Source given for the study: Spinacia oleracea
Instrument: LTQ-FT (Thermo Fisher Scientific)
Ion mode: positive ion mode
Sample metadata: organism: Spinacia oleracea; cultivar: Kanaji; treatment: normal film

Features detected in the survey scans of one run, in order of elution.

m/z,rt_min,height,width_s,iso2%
425.258,18.59,1.7e4,11,-
215.842,18.59,1.7e4,11,-
179.869,18.59,1.6e4,11,-
327.692,18.59,1.6e4,9,-
368.561,18.59,1.5e4,22,-
349.573,18.59,1.5e4,7,-
215.844,18.59,1.4e4,13,-
154.173,18.59,1.4e4,14,-
179.868,18.59,1.4e4,11,-
460.702,18.59,1.3e4,31,-
1049.955,18.59,1.3e4,5,-
502.590,18.59,1.2e4,31,-
179.870,18.59,1.1e4,9,-
1048.840,18.59,8.8e3,7,-
345.526,18.59,8.2e3,24,-
309.998,18.59,7.9e3,28,-
789.780,18.62,1.9e4,9,-
236.184,18.62,1.7e4,11,-
394.899,18.62,1.4e4,9,-
460.711,18.62,1.4e4,12,-
269.804,18.62,1.3e4,14,-
539.590,18.62,1.2e4,14,-
800.273,18.62,1.0e4,11,-
524.367,18.62,7.7e3,11,-
541.281,18.62,7.5e3,12,-
368.571,18.65,1.4e4,12,-
344.134,18.65,1.1e4,12,-
1087.066,18.68,2.2e4,7,-
350.117,18.71,1.8e4,11,-
810.387,18.71,1.2e4,546,-
551.353,18.71,1.1e4,72,-
266.233,18.71,8.2e3,13,-
819.221,18.76,1.7e4,7,-
236.184,18.76,1.7e4,11,-
1303.382,18.76,1.5e4,7,-
308.001,18.76,1.0e4,35,-
552.814,18.80,1.1e4,5,-
309.998,18.80,9.0e3,14,-
394.875,18.80,7.7e3,11,-
451.164,18.83,2.0e4,9,-
483.198,18.83,1.3e4,7,-
469.174,18.83,1.0e4,6,-
669.184,18.83,8.4e3,7,-
506.224,18.83,7.6e3,7,-
460.706,18.86,8.9e3,15,-
782.058,18.86,7.6e3,8,-
406.165,18.89,9.2e3,29,-
540.948,18.92,2.2e4,29,-
951.263,18.98,1.3e4,9,-
1139.657,18.98,1.0e4,27,-
1067.137,19.01,1.8e4,7,-
1001.034,19.01,1.6e4,7,-
598.608,19.01,1.4e4,11,-
614.858,19.01,1.4e4,11,-
598.324,19.04,2.1e4,7,-
691.027,19.04,2.0e4,11,-
697.877,19.04,1.6e4,7,-
789.740,19.04,1.5e4,7,-
502.570,19.04,1.3e4,7,-
921.355,19.04,1.1e4,5,-
460.691,19.04,9.9e3,16,-
523.910,19.04,9.3e3,9,-
698.378,19.04,9.2e3,11,-
266.233,19.04,7.9e3,22,-
521.525,19.07,2.2e4,7,-
743.119,19.07,2.0e4,7,-
698.043,19.07,2.0e4,9,-
783.045,19.07,1.9e4,5,-
394.884,19.07,1.8e4,22,-
598.467,19.07,1.7e4,13,-
789.754,19.07,1.7e4,16,-
502.579,19.07,1.6e4,18,-
460.696,19.07,1.4e4,20,-
359.735,19.07,1.4e4,11,-
1141.328,19.07,1.4e4,9,-
215.842,19.07,1.2e4,9,-
593.822,19.07,1.0e4,9,-
678.365,19.07,7.6e3,11,-
345.525,19.07,7.2e3,13,-
269.805,19.07,7.2e3,11,-
345.523,19.07,7.2e3,20,-
594.697,19.10,2.8e4,9,-
691.059,19.10,2.1e4,19,-
350.117,19.10,2.0e4,22,-
651.252,19.10,1.7e4,7,-
1097.302,19.10,1.6e4,7,-
552.854,19.10,1.6e4,9,-
1043.629,19.10,1.5e4,7,-
743.370,19.10,1.4e4,9,-
502.595,19.10,1.3e4,13,-
988.707,19.10,1.1e4,5,-
812.423,19.10,1.0e4,9,-
215.843,19.10,9.6e3,9,-
782.794,19.10,9.0e3,7,-
539.585,19.10,8.2e3,19,-
782.543,19.10,7.9e3,7,-
1177.443,19.13,2.2e4,5,-
813.305,19.13,2.1e4,7,-
751.247,19.13,2.0e4,7,-
236.184,19.13,1.8e4,24,-
502.585,19.13,1.4e4,11,-
1105.660,19.13,1.3e4,30,-
633.241,19.13,9.1e3,9,-
1081.399,19.16,2.6e4,8,-
420.187,19.16,1.6e4,8,-
889.263,19.16,1.3e4,15,-
714.252,19.16,9.4e3,6,-
309.998,19.16,8.9e3,22,-
625.277,19.19,8.9e3,163,-
691.040,19.23,2.5e4,24,-
695.277,19.23,1.8e4,8,-
374.145,19.23,1.7e4,8,-
712.304,19.23,1.4e4,8,-
1123.682,19.26,1.4e4,24,-
350.117,19.29,1.7e4,32,-
469.354,19.29,8.0e3,19,-
1024.715,19.32,2.7e4,7,-
1025.048,19.32,2.0e4,7,-
1025.378,19.32,1.3e4,7,-
381.036,19.32,8.4e3,24,-
521.203,19.35,1.2e4,7,-
1048.386,19.35,9.7e3,11,-
666.156,19.35,9.3e3,7,-
1140.659,19.35,8.5e3,30,-
1124.686,19.35,7.9e3,28,-
379.039,19.38,2.4e4,70,-
1006.713,19.38,2.0e4,7,-
1007.047,19.38,1.7e4,9,-
666.065,19.38,1.5e4,15,-
810.889,19.38,9.6e3,61,-
309.998,19.38,7.7e3,19,-
540.613,19.42,2.8e4,63,-
732.573,19.42,1.5e4,17,-
695.289,19.42,1.4e4,7,-
732.372,19.42,1.3e4,19,-
732.673,19.42,1.2e4,11,-
732.473,19.42,1.0e4,15,-
614.286,19.42,9.9e3,19,-
813.857,19.42,9.0e3,22,-
789.792,19.42,8.5e3,9,-
609.219,19.45,2.7e4,9,-
995.268,19.45,1.5e4,7,-
701.288,19.45,1.2e4,7,-
915.463,19.45,8.0e3,11,-
665.793,19.48,1.0e4,13,-
1001.996,19.48,9.4e3,9,-
1002.330,19.48,7.1e3,5,-
486.219,19.51,1.8e4,7,-
819.222,19.51,1.6e4,8,-
732.773,19.51,1.4e4,17,-
552.863,19.51,1.2e4,13,-
368.578,19.51,8.0e3,7,-
266.233,19.51,7.0e3,24,-
660.002,19.54,2.6e4,8,-
791.600,19.54,2.2e4,9,-
791.801,19.54,2.1e4,8,-
659.835,19.54,2.1e4,6,-
614.280,19.54,2.0e4,15,-
1020.000,19.54,1.7e4,8,-
791.998,19.54,1.5e4,6,-
610.562,19.54,8.9e3,17,-
215.843,19.54,7.3e3,20,-
345.536,19.54,6.9e3,25,-
1025.391,19.57,2.0e4,9,-
666.068,19.57,1.4e4,11,-
236.184,19.60,1.8e4,32,-
827.165,19.60,1.2e4,8,-
502.582,19.63,2.8e4,15,-
394.887,19.63,2.8e4,21,-
1226.765,19.63,2.8e4,8,-
425.262,19.63,2.6e4,24,-
263.069,19.63,2.1e4,8,-
1445.044,19.63,2.0e4,8,-
368.567,19.63,1.6e4,28,-
811.194,19.63,1.2e4,8,-
614.249,19.63,1.2e4,13,-
327.688,19.63,1.1e4,11,-
325.200,19.63,8.7e3,30,-
643.065,19.66,2.8e4,15,-
502.587,19.66,2.7e4,15,-
425.267,19.66,2.7e4,15,-
460.701,19.66,2.6e4,15,-
491.181,19.66,2.6e4,7,-
460.706,19.66,2.5e4,13,-
642.974,19.66,2.5e4,11,-
982.616,19.66,2.0e4,6,-
789.159,19.66,2.0e4,9,-
368.561,19.66,1.8e4,15,-
988.041,19.66,1.6e4,8,-
983.282,19.66,1.6e4,6,-
707.372,19.66,1.2e4,21,-
394.880,19.66,1.1e4,21,-
883.587,19.66,1.1e4,13,-
327.692,19.66,1.0e4,17,-
345.527,19.66,9.2e3,15,-
223.506,19.66,6.9e3,13,-
669.745,19.69,2.4e4,15,-
691.064,19.69,2.4e4,22,-
394.896,19.69,2.1e4,13,-
368.564,19.69,1.9e4,17,-
785.856,19.69,1.3e4,17,-
749.383,19.69,1.2e4,17,-
325.206,19.69,1.1e4,15,-
609.040,19.69,1.1e4,13,-
345.530,19.69,1.1e4,15,-
327.695,19.69,8.3e3,13,-
1105.660,19.73,2.7e4,17,-
359.737,19.73,2.6e4,13,-
394.903,19.73,2.2e4,21,-
539.599,19.73,2.1e4,9,-
502.602,19.73,2.0e4,15,-
368.572,19.73,1.9e4,13,-
669.845,19.73,1.9e4,11,-
460.719,19.73,1.7e4,19,-
883.461,19.73,1.5e4,13,-
836.930,19.73,1.5e4,17,-
539.610,19.73,1.4e4,24,-
744.161,19.73,1.2e4,17,-
707.168,19.73,1.1e4,15,-
327.709,19.73,9.4e3,15,-
333.469,19.76,2.8e4,7,-
460.712,19.76,2.8e4,11,-
425.272,19.76,2.7e4,17,-
502.594,19.76,2.5e4,11,-
500.533,19.76,2.5e4,7,-
500.366,19.76,2.5e4,6,-
764.263,19.76,2.2e4,7,-
837.179,19.76,2.1e4,13,-
669.646,19.76,2.0e4,7,-
500.852,19.76,2.0e4,7,-
785.410,19.76,2.0e4,13,-
215.841,19.76,1.9e4,17,-
215.843,19.76,1.9e4,7,-
744.049,19.76,1.8e4,19,-
269.799,19.76,1.6e4,17,-
785.745,19.76,1.4e4,21,-
608.860,19.76,1.3e4,9,-
609.314,19.76,1.3e4,11,-
1155.740,19.76,1.2e4,9,-
669.946,19.79,2.6e4,7,-
921.377,19.79,2.4e4,12,-
1000.286,19.79,2.1e4,7,-
539.591,19.79,1.9e4,13,-
965.282,19.79,1.8e4,7,-
827.570,19.79,1.5e4,7,-
921.411,19.79,1.3e4,15,-
345.534,19.79,7.3e3,15,-
1059.847,19.82,1.4e4,15,-
743.938,19.82,1.2e4,19,-
608.951,19.82,8.9e3,11,-
688.799,19.85,1.6e4,12,-
602.950,19.85,1.3e4,8,-
688.942,19.85,1.3e4,14,-
602.700,19.85,1.2e4,12,-
602.824,19.88,1.6e4,10,-
502.574,19.88,1.3e4,19,-
1059.561,19.88,8.9e3,10,-
803.263,19.88,7.2e3,10,-
597.847,19.91,2.3e4,12,-
817.243,19.91,1.7e4,8,-
598.155,19.91,1.7e4,6,-
777.600,19.91,1.4e4,18,-
863.890,19.91,1.4e4,10,-
707.094,19.91,1.1e4,8,-
971.748,19.91,9.5e3,12,-
602.574,19.91,8.8e3,12,-
971.622,19.91,7.5e3,8,-
1110.001,19.91,7.2e3,21,-
706.273,19.95,2.3e4,14,-
863.000,19.95,1.6e4,18,-
598.234,19.95,1.5e4,8,-
708.182,19.95,1.3e4,16,-
707.002,19.95,1.1e4,20,-
706.181,19.95,8.6e3,20,-
812.416,19.95,8.2e3,19,-
971.375,19.98,2.5e4,12,-
597.924,19.98,2.3e4,14,-
970.999,19.98,1.6e4,18,-
1109.714,19.98,1.5e4,10,-
719.305,19.98,1.3e4,8,-
598.387,19.98,8.6e3,12,-
598.310,19.98,8.4e3,10,-
776.698,19.98,8.2e3,16,-
777.701,19.98,7.7e3,18,-
865.331,19.98,6.9e3,10,-
647.584,20.02,2.8e4,18,-
647.501,20.02,2.6e4,10,-
863.556,20.02,2.2e4,16,-
776.799,20.02,2.0e4,14,-
598.157,20.02,1.6e4,10,-
859.930,20.02,1.1e4,12,-
970.742,20.02,8.5e3,18,-
1097.298,20.02,7.2e3,12,-
971.126,20.05,2.1e4,16,-
970.875,20.05,1.3e4,8,-
1139.657,20.05,1.1e4,33,-
1109.856,20.05,8.8e3,18,-
641.220,20.08,1.3e4,8,-
597.925,20.08,1.3e4,11,-
266.233,20.08,8.9e3,14,-
1171.509,20.11,1.6e4,8,-
1092.035,20.11,1.1e4,8,-
249.206,20.11,8.7e3,18,-
236.184,20.14,2.1e4,29,-
614.269,20.14,2.1e4,23,-
309.998,20.14,9.5e3,46,-
541.282,20.14,9.3e3,19,-
691.056,20.17,2.2e4,23,-
803.226,20.20,2.7e4,7,-
691.066,20.20,1.9e4,19,-
1020.382,20.20,1.8e4,21,-
829.107,20.20,1.6e4,7,-
982.367,20.20,1.4e4,9,-
425.277,20.20,1.3e4,17,-
502.598,20.20,1.1e4,15,-
460.713,20.20,1.1e4,23,-
793.389,20.20,7.2e3,17,-
828.856,20.23,2.2e4,6,-
714.873,20.23,2.1e4,15,-
552.848,20.23,1.7e4,25,-
793.190,20.23,1.5e4,11,-
789.784,20.23,1.5e4,19,-
1020.530,20.23,1.4e4,9,-
983.368,20.23,9.6e3,19,-
595.646,20.27,2.7e4,7,-
377.042,20.27,2.5e4,112,-
1019.817,20.27,2.1e4,15,-
1019.673,20.27,1.7e4,13,-
713.972,20.27,1.3e4,9,-
1127.313,20.27,1.2e4,11,-
1124.686,20.27,1.1e4,37,-
650.066,20.27,9.8e3,11,-
359.733,20.27,9.0e3,9,-
359.737,20.27,8.9e3,25,-
818.414,20.27,7.9e3,61,-
215.842,20.27,7.5e3,9,-
893.217,20.30,2.8e4,13,-
540.948,20.30,2.3e4,39,-
649.157,20.30,2.2e4,9,-
794.192,20.30,2.2e4,15,-
552.831,20.30,2.0e4,25,-
595.228,20.30,1.8e4,13,-
538.287,20.30,1.7e4,8,-
394.885,20.30,1.6e4,29,-
425.258,20.30,1.5e4,29,-
502.575,20.30,1.5e4,25,-
549.595,20.30,1.4e4,11,-
269.801,20.30,1.0e4,9,-
755.299,20.30,9.2e3,21,-
269.804,20.30,8.1e3,9,-
893.171,20.30,7.5e3,17,-
595.978,20.30,7.4e3,15,-
1020.390,20.33,2.0e4,11,-
649.977,20.33,1.9e4,13,-
795.302,20.33,1.1e4,15,-
308.001,20.33,1.1e4,38,-
812.422,20.33,9.7e3,23,-
894.339,20.33,9.5e3,17,-
469.355,20.33,8.4e3,77,-
1140.660,20.33,7.6e3,27,-
691.032,20.36,2.4e4,25,-
1020.242,20.36,2.2e4,15,-
350.118,20.36,2.1e4,42,-
651.250,20.36,8.2e3,23,-
345.523,20.36,7.7e3,29,-
614.255,20.39,2.4e4,25,-
697.294,20.39,2.4e4,8,-
873.872,20.39,2.2e4,8,-
549.749,20.39,1.7e4,21,-
714.973,20.39,1.5e4,17,-
795.414,20.39,1.3e4,15,-
715.972,20.39,1.1e4,23,-
249.206,20.39,6.9e3,26,-
864.123,20.42,2.8e4,8,-
696.309,20.42,2.7e4,8,-
502.558,20.42,1.3e4,12,-
394.869,20.42,1.2e4,14,-
460.679,20.42,1.1e4,14,-
595.811,20.42,9.3e3,15,-
368.547,20.42,8.2e3,14,-
964.031,20.46,2.0e4,8,-
963.362,20.46,1.7e4,6,-
236.184,20.46,1.7e4,8,-
1111.322,20.49,1.4e4,8,-
460.695,20.49,1.4e4,25,-
649.887,20.49,9.8e3,22,-
379.039,20.53,2.5e4,118,-
789.754,20.53,2.2e4,31,-
589.194,20.53,2.1e4,8,-
1206.844,20.53,1.9e4,8,-
394.881,20.53,1.5e4,20,-
1411.510,20.53,1.5e4,8,-
539.577,20.53,7.0e3,10,-
394.875,20.56,2.7e4,8,-
268.080,20.56,2.7e4,8,-
502.566,20.56,2.5e4,8,-
460.686,20.56,2.4e4,12,-
425.248,20.56,2.3e4,26,-
268.076,20.56,2.3e4,8,-
368.551,20.56,1.9e4,8,-
